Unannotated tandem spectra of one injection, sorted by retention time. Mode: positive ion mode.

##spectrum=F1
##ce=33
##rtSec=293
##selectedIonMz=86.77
|m/e|Relative intensity|
|---|---|
|56.95|0.001|
|58.07|0.001|
|58.91|0.001|
|68.95|0.009|
|69.96|0.001|
|86.86|1.000|

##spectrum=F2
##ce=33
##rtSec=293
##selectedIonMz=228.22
|m/e|Relative intensity|
|---|---|
|94.94|0.037|
|97.00|0.036|
|108.94|0.033|
|151.12|0.036|
|175.12|0.569|
|193.11|1.000|
|194.18|0.036|
|210.28|0.350|
|211.17|0.784|
|212.24|0.029|

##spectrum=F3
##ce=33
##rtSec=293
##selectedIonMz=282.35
|m/e|Relative intensity|
|---|---|
|250.22|1.000|
|251.28|0.132|

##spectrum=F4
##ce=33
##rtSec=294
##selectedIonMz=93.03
|m/e|Relative intensity|
|---|---|
|60.85|0.048|
|92.95|1.000|

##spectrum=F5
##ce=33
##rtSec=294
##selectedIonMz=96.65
|m/e|Relative intensity|
|---|---|
|95.89|1.000|
|96.90|0.494|

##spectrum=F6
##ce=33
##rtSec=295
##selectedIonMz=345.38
|m/e|Relative intensity|
|---|---|
|209.29|0.036|
|211.16|0.096|
|291.19|0.092|
|300.19|0.037|
|309.19|0.297|
|310.20|0.055|
|312.65|0.064|
|326.64|0.112|
|327.29|1.000|
|328.30|0.187|

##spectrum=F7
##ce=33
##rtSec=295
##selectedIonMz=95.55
|m/e|Relative intensity|
|---|---|
|94.97|0.575|
|95.87|1.000|

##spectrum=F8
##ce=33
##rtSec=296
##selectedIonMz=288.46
|m/e|Relative intensity|
|---|---|
|87.88|0.071|
|102.03|0.058|
|106.05|0.126|
|229.35|0.078|
|231.18|0.049|
|244.22|0.062|
|245.18|0.043|
|269.22|0.388|
|270.31|1.000|
|271.25|0.181|

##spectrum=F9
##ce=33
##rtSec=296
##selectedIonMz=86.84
|m/e|Relative intensity|
|---|---|
|56.89|0.001|
|68.99|0.002|
|69.88|0.002|
|86.83|1.000|

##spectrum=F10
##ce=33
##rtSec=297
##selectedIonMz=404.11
|m/e|Relative intensity|
|---|---|
|387.20|1.000|

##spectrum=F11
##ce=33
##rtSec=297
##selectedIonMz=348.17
|m/e|Relative intensity|
|---|---|
|195.23|0.150|
|213.00|1.000|
|295.22|0.159|
|312.87|0.108|

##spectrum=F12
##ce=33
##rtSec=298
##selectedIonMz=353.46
|m/e|Relative intensity|
|---|---|
|235.24|0.284|
|236.28|0.049|
|253.20|0.097|
|317.38|0.075|
|319.96|0.041|
|324.24|0.118|
|325.36|1.000|
|326.39|0.401|
|335.24|0.858|
|336.31|0.186|

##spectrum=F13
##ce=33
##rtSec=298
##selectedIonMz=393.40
|m/e|Relative intensity|
|---|---|
|361.31|1.000|
|362.39|0.200|
|375.31|0.038|

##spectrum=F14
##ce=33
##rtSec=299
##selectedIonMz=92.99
|m/e|Relative intensity|
|---|---|
|60.90|0.055|
|92.98|1.000|

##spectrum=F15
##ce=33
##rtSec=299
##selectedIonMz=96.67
|m/e|Relative intensity|
|---|---|
|95.91|1.000|
|96.88|0.362|

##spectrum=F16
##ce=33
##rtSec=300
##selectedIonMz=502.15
|m/e|Relative intensity|
|---|---|
|203.31|0.032|
|229.16|0.045|
|269.23|0.251|
|287.31|0.472|
|305.16|1.000|
|431.54|0.039|
|449.45|0.150|
|467.28|0.117|
|483.47|0.067|
|484.44|0.044|

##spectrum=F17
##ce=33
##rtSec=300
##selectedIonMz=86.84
|m/e|Relative intensity|
|---|---|
|68.90|0.008|
|86.83|1.000|

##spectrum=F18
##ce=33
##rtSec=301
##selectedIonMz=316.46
|m/e|Relative intensity|
|---|---|
|105.88|0.423|
|245.26|0.052|
|256.31|0.236|
|257.25|0.045|
|261.22|0.078|
|280.34|0.444|
|281.33|0.067|
|297.08|0.084|
|298.37|1.000|
|299.34|0.184|

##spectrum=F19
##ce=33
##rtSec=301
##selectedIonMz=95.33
|m/e|Relative intensity|
|---|---|
|93.97|0.656|
|94.95|1.000|

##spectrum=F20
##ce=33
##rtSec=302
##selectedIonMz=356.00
|m/e|Relative intensity|
|---|---|
|195.03|0.159|
|197.06|1.000|
|303.37|0.303|
|320.61|0.137|
|321.44|0.141|
|323.07|0.107|
|325.30|0.162|
|337.50|0.535|
|338.25|0.736|
|339.41|0.098|

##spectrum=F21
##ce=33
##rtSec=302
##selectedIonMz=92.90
|m/e|Relative intensity|
|---|---|
|60.03|0.005|
|60.85|0.059|
|64.72|0.013|
|74.93|0.006|
|92.93|1.000|

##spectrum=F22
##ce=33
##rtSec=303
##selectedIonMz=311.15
|m/e|Relative intensity|
|---|---|
|237.07|0.295|
|255.15|0.430|
|293.06|1.000|

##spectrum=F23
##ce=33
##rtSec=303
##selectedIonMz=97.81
|m/e|Relative intensity|
|---|---|
|54.86|0.015|
|68.95|0.025|
|94.89|0.010|
|97.94|1.000|

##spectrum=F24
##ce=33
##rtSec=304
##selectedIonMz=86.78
|m/e|Relative intensity|
|---|---|
|58.90|0.003|
|68.94|0.006|
|69.98|0.001|
|86.85|1.000|

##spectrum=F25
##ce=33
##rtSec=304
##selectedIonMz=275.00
|m/e|Relative intensity|
|---|---|
|137.10|0.220|
|159.06|0.120|
|173.08|0.192|
|199.20|0.123|
|201.02|0.153|
|215.27|0.130|
|217.27|0.203|
|239.25|0.312|
|256.46|0.132|
|257.16|1.000|

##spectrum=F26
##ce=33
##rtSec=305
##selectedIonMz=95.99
|m/e|Relative intensity|
|---|---|
|94.97|0.242|
|95.91|1.000|

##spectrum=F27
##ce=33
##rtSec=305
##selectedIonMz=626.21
|m/e|Relative intensity|
|---|---|
|239.02|0.063|
|253.18|0.045|
|340.32|0.034|
|341.08|0.185|
|428.36|0.101|
|429.07|1.000|
|464.27|0.041|

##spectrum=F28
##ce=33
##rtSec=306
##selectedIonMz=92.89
|m/e|Relative intensity|
|---|---|
|60.91|0.070|
|75.13|0.012|
|92.81|1.000|

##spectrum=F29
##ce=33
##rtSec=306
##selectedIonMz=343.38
|m/e|Relative intensity|
|---|---|
|189.14|0.264|
|245.39|0.106|
|284.29|0.071|
|307.17|0.163|
|310.68|0.092|
|311.40|0.103|
|313.22|0.228|
|324.63|0.098|
|325.29|1.000|
|326.22|0.277|

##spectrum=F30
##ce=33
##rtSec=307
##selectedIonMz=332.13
|m/e|Relative intensity|
|---|---|
|148.91|0.148|
|314.40|0.209|
|315.07|1.000|

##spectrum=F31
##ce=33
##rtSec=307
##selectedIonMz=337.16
|m/e|Relative intensity|
|---|---|
|174.99|0.168|
|216.26|0.208|
|251.29|0.315|
|252.95|0.211|
|265.43|0.228|
|277.34|0.376|
|301.38|0.456|
|304.56|0.246|
|319.27|1.000|
|320.24|0.217|

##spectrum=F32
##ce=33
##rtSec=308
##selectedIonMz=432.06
|m/e|Relative intensity|
|---|---|
|397.19|0.022|
|415.27|1.000|

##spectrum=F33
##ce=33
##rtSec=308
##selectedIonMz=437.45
|m/e|Relative intensity|
|---|---|
|169.09|0.028|
|209.28|0.062|
|243.10|0.026|
|259.24|0.022|
|303.10|1.000|
|304.26|0.131|
|377.25|0.039|
|407.46|0.055|
|419.07|0.299|
|420.23|0.043|

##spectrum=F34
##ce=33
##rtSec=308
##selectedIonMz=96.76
|m/e|Relative intensity|
|---|---|
|95.83|1.000|
|96.91|0.310|

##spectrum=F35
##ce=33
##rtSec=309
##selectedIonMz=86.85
|m/e|Relative intensity|
|---|---|
|85.99|0.309|
|86.94|1.000|

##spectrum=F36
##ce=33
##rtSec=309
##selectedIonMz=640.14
|m/e|Relative intensity|
|---|---|
|253.08|0.063|
|340.94|0.083|
|354.90|0.109|
|442.30|0.097|
|443.04|1.000|
|478.38|0.041|

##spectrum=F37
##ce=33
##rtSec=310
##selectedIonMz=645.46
|m/e|Relative intensity|
|---|---|
|381.30|0.030|
|483.35|1.000|
|484.39|0.211|

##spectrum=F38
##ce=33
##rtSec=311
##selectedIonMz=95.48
|m/e|Relative intensity|
|---|---|
|94.95|0.270|
|95.79|1.000|

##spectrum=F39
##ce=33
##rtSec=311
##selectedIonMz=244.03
|m/e|Relative intensity|
|---|---|
|151.13|0.034|
|153.01|0.146|
|191.04|1.000|
|207.91|0.123|
|209.15|0.063|
|225.34|0.108|
|226.11|0.199|
|227.21|0.043|

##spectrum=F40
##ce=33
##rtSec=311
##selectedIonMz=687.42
|m/e|Relative intensity|
|---|---|
|381.39|0.044|
|395.28|0.029|
|483.45|1.000|
|484.54|0.160|

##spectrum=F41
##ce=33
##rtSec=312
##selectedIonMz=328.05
|m/e|Relative intensity|
|---|---|
|172.81|0.104|
|217.22|0.147|
|235.07|0.188|
|275.34|0.284|
|292.69|0.193|
|293.37|1.000|
|295.15|0.260|
|309.37|0.383|
|310.25|0.690|
|311.32|0.361|

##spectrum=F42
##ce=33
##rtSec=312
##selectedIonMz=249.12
|m/e|Relative intensity|
|---|---|
|133.01|0.088|
|135.10|0.131|
|147.19|0.122|
|149.05|0.078|
|185.20|0.066|
|189.25|0.117|
|193.01|0.068|
|203.27|0.120|
|213.15|0.335|
|231.04|1.000|

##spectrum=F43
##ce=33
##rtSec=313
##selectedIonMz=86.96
|m/e|Relative intensity|
|---|---|
|86.06|0.194|
|86.94|1.000|

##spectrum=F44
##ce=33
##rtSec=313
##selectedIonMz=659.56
|m/e|Relative intensity|
|---|---|
|395.39|0.051|
|497.33|1.000|
|498.37|0.214|
|557.34|0.020|

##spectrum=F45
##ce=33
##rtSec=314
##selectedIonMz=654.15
|m/e|Relative intensity|
|---|---|
|253.07|0.113|
|354.83|0.232|
|456.36|0.182|
|457.15|1.000|
|492.21|0.043|

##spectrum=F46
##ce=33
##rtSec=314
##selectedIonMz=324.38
|m/e|Relative intensity|
|---|---|
|99.93|0.275|
|113.07|0.071|
|221.25|0.090|
|244.24|0.067|
|280.28|0.085|
|286.31|0.070|
|287.44|0.191|
|288.44|0.193|
|305.39|0.308|
|306.32|1.000|

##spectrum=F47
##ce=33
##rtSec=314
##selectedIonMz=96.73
|m/e|Relative intensity|
|---|---|
|68.90|0.010|
|96.88|1.000|

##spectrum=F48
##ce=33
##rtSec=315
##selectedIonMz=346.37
|m/e|Relative intensity|
|---|---|
|223.34|0.138|
|297.09|0.245|
|298.72|0.208|
|310.39|0.352|
|312.73|0.155|
|319.65|0.336|
|327.71|1.000|
|328.51|0.916|
|329.40|0.265|
|346.18|0.316|

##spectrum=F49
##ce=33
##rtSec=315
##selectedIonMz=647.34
|m/e|Relative intensity|
|---|---|
|283.17|0.021|
|305.50|0.036|
|306.30|0.039|
|322.42|0.050|
|323.43|0.750|
|324.41|1.000|
|325.44|0.054|
|465.44|0.037|

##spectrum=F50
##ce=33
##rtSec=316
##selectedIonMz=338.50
|m/e|Relative intensity|
|---|---|
|212.19|0.051|
|226.30|0.067|
|240.25|0.062|
|254.34|0.064|
|268.23|0.051|
|282.23|0.053|
|303.27|0.647|
|304.37|0.109|
|321.38|1.000|
|322.42|0.131|

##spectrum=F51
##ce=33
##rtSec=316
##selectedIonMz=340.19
|m/e|Relative intensity|
|---|---|
|203.09|0.064|
|243.22|0.094|
|261.18|0.248|
|269.47|0.070|
|287.31|0.365|
|303.81|0.081|
|304.42|0.319|
|305.39|0.073|
|322.24|1.000|
|323.44|0.074|

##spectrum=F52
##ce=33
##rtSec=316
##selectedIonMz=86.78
|m/e|Relative intensity|
|---|---|
|85.96|0.096|
|86.92|1.000|

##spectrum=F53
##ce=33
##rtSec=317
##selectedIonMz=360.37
|m/e|Relative intensity|
|---|---|
|163.02|0.161|
|297.30|0.091|
|301.22|0.135|
|302.09|0.028|
|325.31|0.020|
|327.35|0.047|
|328.17|0.030|
|341.37|0.166|
|342.46|0.217|
|343.14|1.000|

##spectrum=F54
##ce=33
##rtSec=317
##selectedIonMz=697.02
|m/e|Relative intensity|
|---|---|
|457.13|0.481|
|485.67|0.252|
|592.66|0.217|
|597.47|0.264|
|629.01|0.293|
|651.52|0.233|
|663.66|0.500|
|665.77|0.480|
|677.78|0.351|
|678.97|1.000|

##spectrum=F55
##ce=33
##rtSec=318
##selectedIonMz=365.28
|m/e|Relative intensity|
|---|---|
|243.09|1.000|
|244.08|0.146|
|319.31|0.029|
|346.78|0.041|

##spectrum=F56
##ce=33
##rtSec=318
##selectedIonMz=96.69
|m/e|Relative intensity|
|---|---|
|95.77|1.000|
|96.99|0.231|

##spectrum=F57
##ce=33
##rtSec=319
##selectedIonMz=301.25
|m/e|Relative intensity|
|---|---|
|171.08|0.051|
|189.16|0.020|
|245.09|1.000|
|246.14|0.106|
|256.47|0.021|
|283.16|0.047|

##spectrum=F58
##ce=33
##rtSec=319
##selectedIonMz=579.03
|m/e|Relative intensity|
|---|---|
|301.26|1.000|

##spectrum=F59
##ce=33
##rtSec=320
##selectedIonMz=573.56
|m/e|Relative intensity|
|---|---|
|301.20|0.640|
|383.38|0.673|
|425.44|0.467|
|505.16|0.434|
|526.44|1.000|
|540.51|0.437|
|541.58|0.432|
|553.57|0.625|
|555.32|0.815|
|556.58|0.398|

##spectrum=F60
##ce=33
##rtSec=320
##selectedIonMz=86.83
|m/e|Relative intensity|
|---|---|
|54.93|0.002|
|86.84|1.000|

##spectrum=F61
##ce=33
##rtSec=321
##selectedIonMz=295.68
|m/e|Relative intensity|
|---|---|
|226.95|1.000|
|232.86|0.240|
|238.94|0.059|
|249.12|0.148|
|250.81|0.116|
|259.25|0.077|
|263.21|0.200|
|277.19|0.836|
|278.13|0.116|
|280.84|0.061|

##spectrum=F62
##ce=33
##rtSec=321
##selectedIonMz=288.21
|m/e|Relative intensity|
|---|---|
|124.84|0.120|
|221.00|0.187|
|229.17|0.140|
|231.24|0.291|
|241.16|0.174|
|245.23|0.242|
|259.26|0.115|
|269.25|1.000|
|270.31|0.535|
|271.14|0.275|

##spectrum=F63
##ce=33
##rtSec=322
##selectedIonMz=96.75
|m/e|Relative intensity|
|---|---|
|95.80|1.000|
|96.87|0.187|

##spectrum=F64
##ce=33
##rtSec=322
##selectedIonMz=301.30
|m/e|Relative intensity|
|---|---|
|103.96|0.022|
|170.93|0.027|
|241.30|0.056|
|245.07|0.239|
|246.27|0.027|
|269.21|0.035|
|282.37|1.000|
|283.37|0.337|
|284.29|0.041|

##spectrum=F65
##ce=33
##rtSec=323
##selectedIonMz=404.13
|m/e|Relative intensity|
|---|---|
|369.45|0.032|
|387.14|1.000|

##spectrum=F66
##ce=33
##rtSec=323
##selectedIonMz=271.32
|m/e|Relative intensity|
|---|---|
|147.02|0.394|
|159.12|0.264|
|161.12|0.381|
|173.19|0.328|
|175.18|0.270|
|187.10|0.436|
|189.14|0.250|
|201.21|0.703|
|215.12|1.000|
|229.34|0.393|

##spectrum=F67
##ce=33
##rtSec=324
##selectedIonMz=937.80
|m/e|Relative intensity|
|---|---|
|347.33|0.021|
|405.28|0.034|
|497.55|0.058|
|519.52|0.068|
|659.51|0.849|
|660.61|0.229|
|681.59|1.000|
|682.62|0.299|
|775.82|0.115|
|776.73|0.050|

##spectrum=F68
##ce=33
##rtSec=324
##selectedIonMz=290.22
|m/e|Relative intensity|
|---|---|
|133.06|0.055|
|134.98|0.057|
|161.01|0.048|
|201.17|0.040|
|215.20|0.069|
|231.17|0.305|
|245.15|0.105|
|271.28|1.000|
|272.31|0.139|
|273.23|0.070|

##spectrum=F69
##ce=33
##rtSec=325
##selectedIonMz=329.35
|m/e|Relative intensity|
|---|---|
|311.29|1.000|
|312.30|0.157|

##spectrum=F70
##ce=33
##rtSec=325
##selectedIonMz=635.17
|m/e|Relative intensity|
|---|---|
|329.26|1.000|
|616.71|0.061|
|617.64|0.025|

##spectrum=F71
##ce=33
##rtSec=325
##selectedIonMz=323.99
|m/e|Relative intensity|
|---|---|
|99.92|0.208|
|261.31|0.083|
|278.60|0.082|
|280.37|0.101|
|286.38|0.090|
|287.40|0.226|
|288.38|0.157|
|291.16|0.259|
|305.18|0.585|
|306.30|1.000|

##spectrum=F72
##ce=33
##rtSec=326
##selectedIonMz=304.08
|m/e|Relative intensity|
|---|---|
|199.00|0.199|
|286.83|1.000|

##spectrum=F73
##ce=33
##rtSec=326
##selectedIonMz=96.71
|m/e|Relative intensity|
|---|---|
|95.86|1.000|
|96.98|0.164|

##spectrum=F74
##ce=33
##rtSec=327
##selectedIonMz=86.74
|m/e|Relative intensity|
|---|---|
|86.06|0.103|
|86.93|1.000|

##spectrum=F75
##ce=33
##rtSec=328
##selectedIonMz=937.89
|m/e|Relative intensity|
|---|---|
|405.34|0.024|
|497.58|0.036|
|519.43|0.073|
|659.53|0.548|
|660.58|0.143|
|681.58|1.000|
|682.60|0.271|
|775.72|0.091|
|776.80|0.042|

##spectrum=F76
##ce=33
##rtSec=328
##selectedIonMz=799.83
|m/e|Relative intensity|
|---|---|
|519.47|0.974|
|520.63|0.283|
|521.56|1.000|
|522.56|0.196|

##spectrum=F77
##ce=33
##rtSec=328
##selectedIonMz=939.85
|m/e|Relative intensity|
|---|---|
|519.45|0.053|
|520.45|0.041|
|659.66|0.481|
|660.64|0.428|
|661.60|0.102|
|681.58|0.931|
|682.56|1.000|
|683.60|0.222|
|775.75|0.046|
|776.79|0.090|

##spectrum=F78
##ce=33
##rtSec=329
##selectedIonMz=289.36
|m/e|Relative intensity|
|---|---|
|123.05|0.038|
|133.11|0.054|
|135.08|0.057|
|161.15|0.048|
|201.19|0.041|
|215.25|0.078|
|231.11|0.225|
|233.17|0.047|
|245.27|0.088|
|271.30|1.000|

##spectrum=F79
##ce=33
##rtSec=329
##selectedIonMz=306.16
|m/e|Relative intensity|
|---|---|
|123.08|0.035|
|147.11|0.024|
|179.13|0.048|
|205.18|0.072|
|215.18|0.130|
|231.31|0.068|
|233.19|0.194|
|271.30|0.513|
|288.20|0.101|
|289.26|1.000|

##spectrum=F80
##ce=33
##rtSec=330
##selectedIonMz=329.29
|m/e|Relative intensity|
|---|---|
|187.18|0.059|
|255.17|0.062|
|282.47|0.477|
|283.33|0.155|
|292.37|0.044|
|293.31|0.042|
|296.80|0.092|
|310.31|0.479|
|311.35|1.000|
|312.30|0.129|

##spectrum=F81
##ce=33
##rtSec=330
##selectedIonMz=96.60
|m/e|Relative intensity|
|---|---|
|95.86|1.000|
|96.88|0.167|

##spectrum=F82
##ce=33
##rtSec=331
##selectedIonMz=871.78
|m/e|Relative intensity|
|---|---|
|533.41|0.578|
|534.50|0.170|
|592.70|0.206|
|593.56|1.000|
|594.49|0.331|

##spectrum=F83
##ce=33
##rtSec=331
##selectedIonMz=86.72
|m/e|Relative intensity|
|---|---|
|86.04|0.067|
|86.98|1.000|

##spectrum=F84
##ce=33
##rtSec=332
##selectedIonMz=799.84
|m/e|Relative intensity|
|---|---|
|519.51|1.000|
|520.64|0.297|
|521.55|0.642|
|522.55|0.186|

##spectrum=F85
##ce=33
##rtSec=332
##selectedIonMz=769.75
|m/e|Relative intensity|
|---|---|
|491.36|1.000|
|492.49|0.216|
|519.38|0.396|
|520.53|0.113|

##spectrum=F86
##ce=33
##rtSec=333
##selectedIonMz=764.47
|m/e|Relative intensity|
|---|---|
|307.43|0.033|
|335.30|0.069|
|475.40|0.033|
|493.65|0.035|
|511.58|0.023|
|515.61|0.020|
|567.58|0.171|
|585.65|1.000|
|729.54|0.052|

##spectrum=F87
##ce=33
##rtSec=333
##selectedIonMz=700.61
|m/e|Relative intensity|
|---|---|
|269.23|0.034|
|357.34|0.295|
|358.29|0.058|
|375.11|0.062|
|429.40|0.529|
|430.38|0.139|
|680.85|0.035|
|681.45|0.114|
|682.83|0.227|
|683.44|1.000|

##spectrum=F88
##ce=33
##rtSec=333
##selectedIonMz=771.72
|m/e|Relative intensity|
|---|---|
|491.30|1.000|
|492.38|0.329|
|493.37|0.057|
|519.44|0.367|
|520.43|0.130|
|521.45|0.031|

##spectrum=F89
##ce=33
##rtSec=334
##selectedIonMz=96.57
|m/e|Relative intensity|
|---|---|
|95.79|1.000|
|96.86|0.195|

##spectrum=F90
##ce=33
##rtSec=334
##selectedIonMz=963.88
|m/e|Relative intensity|
|---|---|
|347.23|0.024|
|405.20|0.033|
|519.50|0.079|
|523.42|0.062|
|681.54|1.000|
|682.54|0.298|
|685.60|0.904|
|686.64|0.243|
|801.72|0.109|
|802.79|0.051|

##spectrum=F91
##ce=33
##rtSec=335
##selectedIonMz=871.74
|m/e|Relative intensity|
|---|---|
|533.41|0.595|
|534.44|0.182|
|561.52|0.021|
|592.63|0.264|
|593.52|1.000|
|594.46|0.301|

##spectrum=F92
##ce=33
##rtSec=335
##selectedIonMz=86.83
|m/e|Relative intensity|
|---|---|
|54.92|0.001|
|86.84|1.000|

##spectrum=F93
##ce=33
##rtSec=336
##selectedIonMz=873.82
|m/e|Relative intensity|
|---|---|
|533.47|0.435|
|534.53|0.177|
|535.56|0.038|
|592.43|0.127|
|593.52|1.000|
|594.49|0.342|
|595.53|0.068|

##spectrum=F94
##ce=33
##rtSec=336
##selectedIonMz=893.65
|m/e|Relative intensity|
|---|---|
|539.43|1.000|
|540.42|0.284|
|614.49|0.025|
|615.43|0.079|

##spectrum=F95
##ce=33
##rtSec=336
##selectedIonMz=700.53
|m/e|Relative intensity|
|---|---|
|269.04|0.056|
|357.33|0.485|
|358.36|0.084|
|375.24|0.095|
|429.38|1.000|
|430.41|0.197|
|563.24|0.041|
|681.25|0.299|
|682.36|0.146|
|683.41|0.657|

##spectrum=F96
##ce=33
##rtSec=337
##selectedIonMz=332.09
|m/e|Relative intensity|
|---|---|
|241.05|0.074|
|257.21|0.076|
|269.08|0.268|
|277.19|0.097|
|283.35|0.091|
|299.30|0.187|
|300.26|0.088|
|313.28|0.964|
|314.31|0.507|
|315.32|1.000|

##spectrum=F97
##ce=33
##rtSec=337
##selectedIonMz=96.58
|m/e|Relative intensity|
|---|---|
|95.80|1.000|
|96.95|0.140|

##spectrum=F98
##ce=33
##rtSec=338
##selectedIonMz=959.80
|m/e|Relative intensity|
|---|---|
|519.49|0.073|
|520.50|0.024|
|681.56|1.000|
|682.66|0.290|
|797.64|0.069|
|798.81|0.026|

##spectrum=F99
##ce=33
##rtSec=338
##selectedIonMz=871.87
|m/e|Relative intensity|
|---|---|
|533.54|0.586|
|534.47|0.174|
|561.51|0.024|
|592.66|0.261|
|593.57|1.000|
|594.50|0.326|

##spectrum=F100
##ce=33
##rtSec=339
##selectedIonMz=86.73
|m/e|Relative intensity|
|---|---|
|85.84|0.071|
|86.88|1.000|

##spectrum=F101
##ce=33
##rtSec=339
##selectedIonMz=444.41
|m/e|Relative intensity|
|---|---|
|203.24|0.197|
|261.22|0.457|
|377.18|0.334|
|415.39|0.245|
|416.54|0.595|
|417.40|0.792|
|427.15|0.886|
|428.37|0.270|
|429.23|0.676|
|430.36|1.000|

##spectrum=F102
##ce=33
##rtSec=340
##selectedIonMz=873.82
|m/e|Relative intensity|
|---|---|
|533.49|0.487|
|534.46|0.188|
|535.47|0.042|
|561.50|0.023|
|592.67|0.251|
|593.49|1.000|
|594.44|0.387|
|595.46|0.083|

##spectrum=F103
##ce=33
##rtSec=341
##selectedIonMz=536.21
|m/e|Relative intensity|
|---|---|
|281.05|0.838|
|298.82|0.331|
|415.25|0.046|
|503.11|0.730|
|519.00|1.000|

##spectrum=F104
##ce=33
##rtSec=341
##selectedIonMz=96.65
|m/e|Relative intensity|
|---|---|
|95.84|1.000|
|96.86|0.191|

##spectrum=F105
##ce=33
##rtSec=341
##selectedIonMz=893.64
|m/e|Relative intensity|
|---|---|
|539.52|1.000|
|540.48|0.294|
|614.55|0.031|
|615.38|0.071|
|616.38|0.020|

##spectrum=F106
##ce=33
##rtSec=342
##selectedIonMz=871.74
|m/e|Relative intensity|
|---|---|
|533.44|0.585|
|534.51|0.202|
|561.62|0.021|
|592.70|0.265|
|593.59|1.000|
|594.51|0.287|

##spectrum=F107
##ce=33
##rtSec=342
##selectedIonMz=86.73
|m/e|Relative intensity|
|---|---|
|86.06|0.110|
|86.92|1.000|

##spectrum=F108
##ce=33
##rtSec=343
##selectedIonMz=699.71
|m/e|Relative intensity|
|---|---|
|269.30|0.034|
|357.45|0.439|
|375.21|0.064|
|385.43|0.036|
|429.35|1.000|
|631.98|0.024|
|681.38|0.249|

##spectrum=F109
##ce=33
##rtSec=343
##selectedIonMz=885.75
|m/e|Relative intensity|
|---|---|
|283.23|0.090|
|547.51|0.078|
|607.51|1.000|
|608.52|0.035|
|857.73|0.132|
|858.92|0.026|

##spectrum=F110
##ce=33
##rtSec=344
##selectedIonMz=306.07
|m/e|Relative intensity|
|---|---|
|123.09|0.028|
|179.07|0.059|
|205.17|0.066|
|215.15|0.134|
|231.26|0.047|
|233.12|0.230|
|261.26|0.029|
|271.24|0.377|
|287.84|0.155|
|289.30|1.000|

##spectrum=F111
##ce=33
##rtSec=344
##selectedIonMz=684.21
|m/e|Relative intensity|
|---|---|
|250.98|0.028|
|267.09|0.031|
|269.09|0.025|
|281.22|0.025|
|325.16|0.085|
|341.14|0.464|
|355.26|0.188|
|357.92|0.026|
|358.79|0.179|
|429.05|1.000|

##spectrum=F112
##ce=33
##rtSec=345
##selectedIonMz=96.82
|m/e|Relative intensity|
|---|---|
|95.89|1.000|
|96.97|0.202|

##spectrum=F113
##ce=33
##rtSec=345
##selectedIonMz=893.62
|m/e|Relative intensity|
|---|---|
|539.52|1.000|
|540.52|0.275|
|614.42|0.025|
|615.40|0.071|

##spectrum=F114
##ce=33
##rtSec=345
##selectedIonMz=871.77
|m/e|Relative intensity|
|---|---|
|533.49|0.590|
|534.50|0.185|
|592.70|0.288|
|593.55|1.000|
|594.51|0.311|

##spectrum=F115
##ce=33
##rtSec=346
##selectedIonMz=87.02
|m/e|Relative intensity|
|---|---|
|86.03|0.100|
|86.91|1.000|

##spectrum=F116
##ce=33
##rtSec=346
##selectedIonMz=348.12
|m/e|Relative intensity|
|---|---|
|331.16|1.000|

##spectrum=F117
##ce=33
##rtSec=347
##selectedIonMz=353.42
|m/e|Relative intensity|
|---|---|
|179.25|0.348|
|217.03|1.000|
|227.00|0.255|
|280.53|0.249|
|284.55|0.502|
|293.33|0.285|
|302.76|0.241|
|321.45|0.884|
|335.41|0.665|
|336.51|0.411|

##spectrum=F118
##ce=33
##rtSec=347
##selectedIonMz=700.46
|m/e|Relative intensity|
|---|---|
|269.39|0.049|
|357.26|0.420|
|358.36|0.038|
|375.25|0.108|
|385.27|0.054|
|429.34|1.000|
|430.46|0.221|
|681.43|0.269|
|682.80|0.184|
|683.57|0.334|

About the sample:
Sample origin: Nicotiana tabacum
Material: leaf
Strain: White Burley
Method: LC-MS positive ion mode, Thermo LTQ
Dataset: M-CMV infected Nicotiana tabacum
